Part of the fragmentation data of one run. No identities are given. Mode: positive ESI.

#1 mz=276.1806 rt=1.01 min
{"data": [[252.8733, 71], [241.1067, 12], [226.8940, 100], [223.0978, 16], [208.8833, 78], [205.0858, 8], [181.0859, 7], [180.8882, 27], [177.0912, 10], [155.0706, 10]]}

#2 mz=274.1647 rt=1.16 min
{"data": [[257.1025, 41], [250.8776, 16], [239.0917, 100], [232.9283, 29], [221.0816, 29], [211.0970, 21], [206.8879, 14], [203.0700, 13], [193.0860, 26], [111.0440, 18]]}

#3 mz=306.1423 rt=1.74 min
{"data": [[306.1425, 100], [283.0479, 3], [265.0386, 5], [261.1155, 3], [255.0537, 6], [237.0437, 18], [211.0277, 10], [193.0178, 11], [148.0952, 4], [147.0916, 4]]}

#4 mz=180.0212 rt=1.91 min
{"data": [[180.0213, 100], [107.0493, 12]]}

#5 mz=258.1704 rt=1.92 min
{"data": [[241.1073, 99], [223.0968, 71], [205.0861, 7], [195.1017, 11], [181.0860, 100], [177.0912, 13], [163.0754, 4], [125.0598, 5], [113.0597, 8], [111.0442, 17]]}

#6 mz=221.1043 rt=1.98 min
{"data": [[221.1053, 93], [207.1022, 9], [175.1124, 100], [174.1044, 11], [160.0889, 14], [140.1435, 16], [90.9767, 15]]}

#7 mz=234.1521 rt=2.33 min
{"data": [[234.1490, 83], [217.1073, 100], [199.0965, 7], [173.0810, 51], [155.0704, 33], [152.0707, 41], [129.0547, 7], [111.0441, 23], [101.0598, 5], [89.0597, 5]]}

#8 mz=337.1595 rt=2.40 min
{"data": [[337.1627, 100], [319.1529, 5], [205.1280, 24], [204.1248, 10], [149.0664, 4], [148.0619, 6], [137.0652, 4], [136.0620, 12], [107.0489, 1], [98.0680, 1]]}

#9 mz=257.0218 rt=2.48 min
{"data": [[257.0215, 100], [181.0592, 5], [180.0515, 54], [179.0641, 5], [178.0561, 59], [151.0253, 24], [149.0296, 31], [104.0163, 4], [78.0176, 19], [76.0218, 22]]}

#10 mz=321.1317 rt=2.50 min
{"data": [[321.1306, 100], [277.1403, 1], [276.1702, 1], [273.1466, 2], [178.0622, 1], [147.0918, 23], [139.0389, 1], [105.0340, 2], [80.0715, 1]]}

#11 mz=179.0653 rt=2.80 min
{"data": [[179.0639, 100], [164.0404, 5], [161.0599, 85], [146.9614, 4], [137.0962, 3], [133.0649, 30], [128.9507, 6], [117.0699, 4], [115.0544, 6], [105.0336, 21]]}

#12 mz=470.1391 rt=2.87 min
{"data": [[396.0866, 21], [364.0971, 100], [282.0552, 31], [281.0477, 28], [278.0240, 11], [264.0445, 24], [263.0366, 14], [262.0290, 21], [249.0211, 34], [178.9789, 12]]}

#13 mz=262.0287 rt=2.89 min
{"data": [[262.0285, 7], [247.0054, 33], [244.1125, 100], [179.9877, 3], [178.9794, 2], [169.0856, 3], [127.0756, 3], [101.0600, 2], [99.0805, 3]]}

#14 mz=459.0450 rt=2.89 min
{"data": [[294.0180, 16], [280.0394, 18], [269.9523, 45], [262.0290, 100], [251.9410, 17], [247.0055, 44], [236.9851, 14], [225.9624, 18], [207.9515, 13], [123.0417, 11]]}

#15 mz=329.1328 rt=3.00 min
{"data": [[329.1356, 100], [311.1636, 2], [311.1270, 4], [255.1201, 3], [209.0786, 41], [197.0778, 3], [181.0827, 2], [137.0576, 3], [123.0420, 4], [80.9480, 2]]}

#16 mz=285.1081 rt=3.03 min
{"data": [[285.1078, 31], [212.1652, 3], [191.0634, 2], [179.0639, 100], [137.0212, 4], [123.0807, 3], [119.0854, 2], [111.0055, 4], [107.0492, 33], [79.0546, 2]]}

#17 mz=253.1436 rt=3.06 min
{"data": [[253.1417, 76], [235.1318, 37], [217.1224, 29], [189.1276, 27], [133.1013, 23], [125.0598, 24], [123.0805, 48], [113.0598, 100], [107.0856, 29], [105.0702, 23]]}

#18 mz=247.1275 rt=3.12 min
{"data": [[247.1266, 100], [229.1231, 2], [229.1010, 2], [165.0482, 51], [127.1118, 12], [124.0871, 8], [109.1014, 2], [105.0335, 6], [91.0541, 2], [83.0857, 2]]}

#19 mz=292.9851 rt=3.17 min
{"data": [[292.9850, 17], [261.0131, 48], [235.0933, 6], [220.1332, 7], [145.0478, 7], [144.0443, 8], [123.0806, 5], [105.0336, 12], [101.0597, 100], [91.0542, 5]]}

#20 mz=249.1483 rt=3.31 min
{"data": [[249.1458, 98], [231.1372, 16], [189.1276, 14], [143.1068, 100], [123.0805, 25], [121.0649, 14], [105.0700, 34], [91.0546, 15], [81.0702, 15], [79.0545, 14]]}

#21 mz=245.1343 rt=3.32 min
{"data": [[245.1348, 5], [231.0810, 4], [228.0935, 6], [227.0862, 31], [226.0779, 7], [217.1015, 41], [202.0777, 13], [146.0271, 100], [107.0856, 7], [105.0337, 4]]}

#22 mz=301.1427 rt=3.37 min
{"data": [[301.1414, 56], [195.0629, 26], [181.0859, 100], [163.0755, 17], [153.0909, 11], [135.0805, 21], [111.0440, 15], [109.0649, 7], [107.0857, 7], [105.0336, 15]]}

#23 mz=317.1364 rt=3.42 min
{"data": [[317.1360, 100], [299.1651, 3], [247.0052, 3], [199.9835, 40], [183.0804, 3], [181.9728, 4], [161.0597, 2], [153.9784, 3], [105.0335, 7], [93.0699, 2]]}

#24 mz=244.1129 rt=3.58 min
{"data": [[244.1123, 45], [226.1803, 100], [198.1852, 19], [135.1169, 3], [128.1070, 2], [114.0913, 3]]}

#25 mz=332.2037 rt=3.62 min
{"data": [[233.0964, 19], [224.0791, 4], [215.0858, 100], [205.1013, 33], [123.0806, 4], [109.0649, 3], [108.0526, 4], [107.0491, 9], [97.0648, 4], [91.0543, 3]]}

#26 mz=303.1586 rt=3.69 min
{"data": [[303.1563, 100], [197.0963, 30], [181.1013, 47], [167.0853, 39], [155.0858, 42], [141.0700, 74], [131.0856, 56], [129.0699, 56], [117.0698, 39], [105.0336, 36]]}

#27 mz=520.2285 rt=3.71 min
{"data": [[490.4033, 7], [467.1858, 12], [449.1747, 100], [431.1665, 8], [355.1335, 6], [343.1326, 11], [225.0909, 7], [213.0911, 5], [121.0647, 9], [107.0492, 11]]}

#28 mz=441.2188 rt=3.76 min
{"data": [[423.2170, 18], [311.1482, 28], [253.1062, 16], [251.1249, 61], [237.1114, 43], [193.0851, 36], [179.0683, 19], [137.0584, 24], [123.0812, 19], [123.0418, 100]]}

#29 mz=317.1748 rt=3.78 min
{"data": [[317.1725, 73], [241.1223, 48], [223.1120, 48], [197.0962, 100], [181.1011, 54], [179.0855, 54], [169.1011, 53], [141.0698, 46], [129.0699, 43], [117.0698, 41]]}

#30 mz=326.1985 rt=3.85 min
{"data": [[205.1225, 35], [191.1068, 7], [187.1120, 10], [177.0911, 100], [173.0957, 5], [159.0807, 21], [135.0442, 5], [133.0652, 9], [121.0648, 22], [107.0492, 25]]}

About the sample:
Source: Marinobacter
Mass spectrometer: Q Exactive
Preparation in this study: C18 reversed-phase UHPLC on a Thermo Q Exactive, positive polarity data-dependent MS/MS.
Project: Bacterial inhibitory zone exp 20190118
Repository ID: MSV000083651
